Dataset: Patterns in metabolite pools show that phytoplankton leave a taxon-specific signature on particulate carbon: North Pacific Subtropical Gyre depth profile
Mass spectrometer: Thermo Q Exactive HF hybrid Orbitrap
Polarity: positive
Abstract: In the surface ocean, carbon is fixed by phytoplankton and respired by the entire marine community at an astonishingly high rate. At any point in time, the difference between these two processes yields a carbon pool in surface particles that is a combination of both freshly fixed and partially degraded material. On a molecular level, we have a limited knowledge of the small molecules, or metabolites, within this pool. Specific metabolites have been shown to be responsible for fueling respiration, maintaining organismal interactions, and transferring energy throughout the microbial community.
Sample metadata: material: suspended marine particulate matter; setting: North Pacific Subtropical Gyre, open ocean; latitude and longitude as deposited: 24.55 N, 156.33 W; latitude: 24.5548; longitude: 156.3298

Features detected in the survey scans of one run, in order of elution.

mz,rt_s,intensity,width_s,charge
260.929,44,1.5e5,2,-
444.884,44,3.8e5,2,-
662.809,44,3.8e5,2,-
268.961,44,3.7e5,2,-
540.814,44,3.6e5,2,-
550.844,44,3.4e5,1,-
348.878,44,3.4e5,2,-
117.055,44,3.3e5,1,-
454.913,44,3.2e5,1,-
512.872,44,3.2e5,2,-
450.833,44,3.0e5,2,-
394.871,44,2.7e5,2,-
284.938,44,2.5e5,1,-
570.830,44,2.1e5,1,-
586.807,44,2.1e5,1,-
290.942,44,1.7e5,2,-
365.106,44,1.6e5,3,-
514.868,44,1.6e5,1,-
277.090,44,1.4e5,2,-
307.954,45,3.9e5,2,-
382.845,45,3.0e5,3,-
470.890,45,3.0e5,1,-
518.820,45,2.9e5,2,-
326.884,45,2.9e5,2,-
177.135,45,2.7e5,2,-
492.885,45,2.6e5,1,-
232.908,45,2.3e5,3,-
129.066,45,2.2e5,4,-
323.091,45,2.0e5,5,-
170.958,45,2.0e5,2,-
255.988,45,1.9e5,6,-
462.858,45,1.8e5,1,-
239.162,45,1.4e5,4,-
247.949,45,3.6e5,5,-
297.925,45,3.6e5,3,-
165.068,45,3.4e5,6,-
223.989,45,3.1e5,3,-
111.040,45,2.5e5,3,-
229.938,45,2.3e5,4,-
452.830,45,2.3e5,3,-
176.554,45,2.2e5,3,-
256.899,45,2.1e5,3,-
208.040,45,2.1e5,3,-
145.061,45,2.1e5,3,-
350.893,45,2.0e5,1,-
212.903,45,1.9e5,3,-
218.984,45,1.8e5,2,-
168.100,45,1.6e5,2,-
174.113,45,1.5e5,3,-
346.889,45,1.4e5,3,-
234.961,45,1.4e5,1,-
299.923,45,1.4e5,2,-
116.002,45,2.8e5,4,-
147.048,45,2.7e5,3,-
102.971,45,2.6e5,4,-
134.081,45,1.6e5,2,-
283.163,45,1.4e5,2,-
124.038,45,1.3e5,5,-
188.062,46,3.5e5,4,-
102.536,46,1.4e5,5,-
120.988,46,1.4e5,2,-
249.946,46,1.2e5,3,-
260.949,46,3.0e5,1,-
306.942,46,2.6e5,1,-
116.048,46,2.6e5,1,-
286.026,46,2.4e5,1,-
179.079,46,2.3e5,2,-
94.066,46,2.1e5,2,-
130.087,46,2.1e5,4,-
290.867,46,2.1e5,4,-
268.015,46,1.8e5,1,-
278.027,46,1.5e5,3,-
206.139,46,1.4e5,3,-
274.188,46,9.2e4,3,-
246.145,46,9.0e4,2,-
239.052,46,2.8e5,1,-
291.105,46,2.8e5,4,-
161.063,46,2.4e5,2,-
147.113,46,2.3e5,4,-
95.044,46,1.9e5,5,-
368.805,46,1.8e5,3,-
114.040,46,1.4e5,3,-
158.129,46,1.2e5,2,-
142.134,46,1.2e5,1,-
372.799,46,1.2e5,3,-
116.107,46,1.0e5,4,-
440.787,46,1.0e5,2,-
161.129,46,9.1e4,2,-
129.103,46,3.7e5,4,-
113.108,46,3.4e5,2,-
189.124,46,2.8e5,2,-
130.134,46,2.7e5,3,-
133.097,46,2.5e5,5,-
119.082,46,2.4e5,10,-
142.035,46,2.1e5,3,-
131.118,46,2.0e5,3,-
120.102,46,1.8e5,3,-
148.097,46,1.4e5,3,-
141.102,46,1.4e5,4,-
143.118,46,1.3e5,3,-
158.081,46,1.3e5,3,-
120.066,46,1.2e5,5,-
145.097,46,1.2e5,5,-
101.108,46,1.2e5,4,-
430.758,46,1.1e5,2,-
304.829,46,1.1e5,3,-
213.036,46,9.9e4,2,-
326.806,46,9.7e4,3,-
159.113,46,8.4e4,6,-
260.833,46,7.4e4,2,-
175.108,47,3.3e5,3,-
242.858,47,2.4e5,3,-
244.855,47,2.3e5,4,-
233.968,47,2.1e5,10,-
148.043,47,1.9e5,3,-
382.767,47,1.8e5,2,-
428.761,47,1.4e5,2,-
191.054,47,1.4e5,2,-
166.054,47,1.4e5,2,-
290.848,47,1.3e5,4,-
288.851,47,1.3e5,3,-
384.765,47,1.3e5,2,-
306.826,47,1.2e5,4,-
380.770,47,1.0e5,2,-
496.748,47,9.7e4,2,-
292.846,47,8.1e4,1,-
104.071,47,3.9e5,3,-
302.814,47,3.1e5,3,-
258.818,47,2.7e5,2,-
314.780,47,2.5e5,2,-
186.061,47,2.5e5,4,-
260.936,47,2.3e5,7,-
360.773,47,2.2e5,2,-
145.035,47,2.2e5,4,-
300.817,47,1.9e5,3,-
304.811,47,1.9e5,2,-
262.933,47,1.8e5,7,-
372.739,47,1.7e5,6,-
176.033,47,1.6e5,3,-
316.777,47,1.6e5,6,-
358.776,47,1.5e5,2,-
430.698,47,1.4e5,6,-
374.736,47,1.3e5,6,-
418.731,47,1.3e5,2,-
219.134,47,1.2e5,1,-
239.917,47,1.1e5,6,-
237.920,47,1.1e5,7,-
318.792,47,1.1e5,2,-
221.942,47,1.0e5,12,-
200.859,47,1.0e5,6,-
440.726,47,1.0e5,1,-
420.729,47,1.0e5,2,-
442.723,47,9.5e4,1,-
246.852,47,9.4e4,2,-
426.763,47,9.3e4,2,-
348.807,47,9.2e4,5,-
370.742,47,8.5e4,6,-
296.780,47,8.3e4,6,-
258.836,47,8.0e4,2,-
279.865,47,7.2e4,6,-
152.141,47,3.6e5,2,-
362.770,47,1.7e5,2,-
312.783,47,1.5e5,6,-
173.127,47,1.5e5,2,-
408.703,47,1.3e5,6,-
163.046,47,1.1e5,4,-
166.121,47,1.0e5,5,-
153.077,47,9.2e4,2,-
176.066,48,1.8e5,2,-
129.053,48,2.7e5,6,-
156.984,48,1.4e5,5,-
233.150,48,8.9e4,2,-
260.161,48,7.1e4,3,-
162.998,48,3.6e5,2,-
113.071,48,3.1e5,7,-
298.097,48,2.8e5,1,-
399.145,48,2.7e5,1,-
304.923,48,2.6e5,2,-
148.061,48,2.2e5,2,-
208.653,48,2.2e5,3,2
282.928,48,2.2e5,2,-
221.081,48,2.0e5,2,-
248.961,48,2.0e5,2,-
180.070,48,1.9e5,1,-
243.059,48,1.9e5,2,-
306.919,48,1.7e5,2,-
188.053,48,1.6e5,1,-
234.998,48,1.5e5,2,-
208.065,48,1.5e5,1,-
300.036,48,1.5e5,1,-
179.017,48,1.5e5,1,-
284.925,48,1.4e5,1,-
224.982,48,1.4e5,1,-
229.079,48,1.4e5,1,-
338.950,48,1.3e5,2,-
350.916,48,1.3e5,2,-
362.881,48,1.2e5,2,-
146.093,48,1.1e5,2,-
144.113,48,1.1e5,6,-
157.054,48,1.1e5,1,-
128.082,48,9.8e4,5,-
213.135,48,8.9e4,1,-
154.098,48,7.9e4,4,-
172.108,48,6.5e4,5,-
182.030,49,3.7e5,2,-
141.047,49,3.7e5,2,-
223.057,49,3.5e5,1,-
244.014,49,3.2e5,2,-
232.061,49,3.1e5,2,-
392.035,49,3.0e5,2,-
191.034,49,3.0e5,2,-
136.001,49,3.0e5,14,-
142.008,49,3.0e5,7,-
145.109,49,2.9e5,2,-
200.041,49,2.3e5,2,-
198.008,49,2.3e5,1,-
213.124,49,2.1e5,2,-
216.518,49,2.1e5,2,-
217.535,49,2.1e5,2,-
454.979,49,1.9e5,2,-
237.032,49,1.9e5,2,-
185.049,49,1.8e5,1,-
244.093,49,1.8e5,1,-
226.550,49,1.7e5,2,-
127.087,49,1.7e5,7,-
416.052,49,1.6e5,2,-
183.034,49,1.6e5,6,-
242.939,49,1.6e5,2,-
209.045,49,1.6e5,1,-
260.946,49,1.5e5,2,-
443.013,49,1.5e5,2,-
206.037,49,1.5e5,1,-
100.113,49,1.5e5,2,-
136.062,49,1.4e5,2,-
246.011,49,1.4e5,2,-
156.113,49,1.3e5,4,-
432.030,49,1.2e5,1,-
126.067,49,1.1e5,2,-
421.031,49,1.1e5,2,-
262.943,49,1.1e5,1,-
127.073,49,1.1e5,1,-
165.051,49,1.1e5,3,-
206.063,49,1.0e5,1,-
173.916,49,1.0e5,6,-
177.051,49,1.0e5,1,-
266.075,49,9.1e4,1,-
308.955,49,8.9e4,1,-
138.103,49,8.5e4,6,-
220.998,49,7.4e4,1,-
180.062,49,7.0e4,7,-
95.061,49,6.3e4,4,-
234.827,49,2.2e5,7,-
99.980,49,1.6e5,7,-
166.087,49,1.3e5,3,-
198.965,49,1.0e5,6,-
175.913,49,7.0e4,6,-
177.946,49,6.4e4,4,-
273.856,49,6.2e4,5,-
277.868,49,5.9e4,3,-
217.894,50,9.6e4,6,-
194.879,50,6.8e4,4,-
263.888,50,6.2e4,3,-
466.662,50,5.5e4,2,-
252.801,50,4.8e4,4,-
292.785,50,3.0e5,6,-
290.788,50,1.7e5,6,-
176.868,50,1.6e5,6,-
268.872,50,1.6e5,7,-
250.804,50,1.1e5,6,-
215.897,50,1.0e5,6,-
171.993,50,9.6e4,4,-
354.738,50,9.2e4,6,-
192.846,50,8.7e4,6,-
180.895,50,8.3e4,4,-
175.949,50,8.2e4,6,-
490.653,50,7.3e4,4,-
468.659,50,7.1e4,3,-
344.722,50,7.0e4,2,-
304.914,50,6.1e4,3,-
366.722,50,6.0e4,4,-
192.882,50,6.0e4,6,-
257.985,50,5.9e4,3,-
338.778,50,5.9e4,4,-
368.719,50,5.7e4,3,-
178.865,50,5.6e4,5,-
434.691,50,5.4e4,2,-
396.737,50,5.0e4,3,-
318.792,50,5.0e4,2,-
326.831,50,4.7e4,2,-
456.711,50,4.6e4,3,-
252.837,50,3.9e4,4,-
222.879,50,3.3e5,8,-
96.045,50,2.5e5,2,-
350.744,50,2.1e5,7,-
251.940,50,1.9e5,5,-
294.782,50,1.9e5,6,-
352.741,50,1.9e5,5,-
280.838,50,1.7e5,7,-
232.830,50,1.6e5,7,-
282.835,50,1.3e5,6,-
174.871,50,1.2e5,7,-
236.824,50,1.2e5,6,-
224.877,50,1.1e5,5,-
248.807,50,1.1e5,6,-
432.695,50,1.0e5,6,-
245.959,50,9.8e4,6,-
410.700,50,9.7e4,6,-
348.747,50,9.5e4,6,-
338.797,50,9.2e4,6,-
190.848,50,8.3e4,6,-
340.794,50,8.3e4,6,-
306.766,50,7.2e4,5,-
394.819,50,6.6e4,4,-
310.760,50,6.4e4,3,-
261.145,50,6.1e4,2,-
249.946,50,6.0e4,4,-
398.753,50,6.0e4,3,-
298.880,50,5.8e4,14,-
338.857,50,5.8e4,4,-
210.914,50,5.7e4,4,-
428.700,50,5.6e4,4,-
526.618,50,5.5e4,4,-
199.988,50,5.4e4,3,-
245.936,50,5.4e4,4,-
284.850,50,5.3e4,4,-
130.967,50,5.1e4,4,-
376.733,50,5.0e4,3,-
246.853,50,5.0e4,3,-
318.774,50,5.0e4,4,-
245.916,50,4.9e4,3,-
302.917,50,4.6e4,2,-
300.877,50,4.5e4,2,-
328.750,50,4.4e4,1,-
340.776,50,4.2e4,4,-
396.756,50,4.2e4,3,-
193.063,50,4.1e4,2,-
185.024,50,4.1e4,3,-
386.787,50,3.9e4,2,-
124.087,51,3.7e5,6,-
103.087,51,3.1e5,5,-
140.082,51,2.8e5,9,-
142.098,51,2.0e5,6,-
157.939,51,1.2e5,7,-
336.860,51,1.2e5,7,-
215.090,51,1.1e5,3,-
186.113,51,1.1e5,6,-
275.853,51,1.0e5,6,-
159.936,51,9.6e4,6,-
135.003,51,8.4e4,2,-
139.098,51,7.8e4,5,-
297.933,51,7.7e4,4,-
158.093,51,7.1e4,5,-
358.776,51,6.7e4,3,-
488.656,51,6.3e4,3,-
150.103,51,6.2e4,4,-
170.093,51,6.2e4,3,-
167.129,51,6.2e4,3,-
169.978,51,6.0e4,3,-
201.124,51,5.8e4,1,-
280.994,51,5.6e4,3,-
152.119,51,5.5e4,2,-
260.815,51,5.3e4,3,-
396.816,51,5.2e4,5,-
232.908,51,4.9e4,3,-
162.002,51,4.9e4,3,-
169.145,51,4.8e4,2,-
277.850,51,4.8e4,3,-
243.001,51,4.5e4,4,-
281.948,51,4.5e4,2,-
279.901,51,4.4e4,4,-
160.108,51,4.4e4,2,-
444.746,51,4.3e4,2,-
115.095,51,4.0e4,5,-
171.044,51,3.4e4,3,-
154.990,51,3.7e5,5,-
109.077,51,1.8e5,7,-
110.021,51,1.6e5,7,-
100.088,51,1.5e5,8,-
112.087,51,1.3e5,6,-
200.963,51,9.0e4,6,-
123.055,51,8.5e4,4,-
125.071,51,8.5e4,5,-
316.978,51,6.8e4,5,-
110.072,51,5.3e4,2,-
194.060,51,4.8e4,3,-
194.929,51,4.7e4,3,-
470.656,51,4.4e4,3,-
142.919,51,3.6e4,3,-
98.072,51,3.8e5,6,-
133.983,51,7.7e4,4,-
313.911,51,6.8e4,3,-
180.575,51,5.7e4,1,-
166.046,51,4.9e4,3,-
281.898,51,4.9e4,3,-
277.098,51,4.1e4,3,-
114.067,52,1.8e5,7,-
161.092,52,5.5e4,3,-
215.016,52,5.1e4,4,-
156.077,52,4.8e4,3,-
226.992,52,4.4e4,3,-
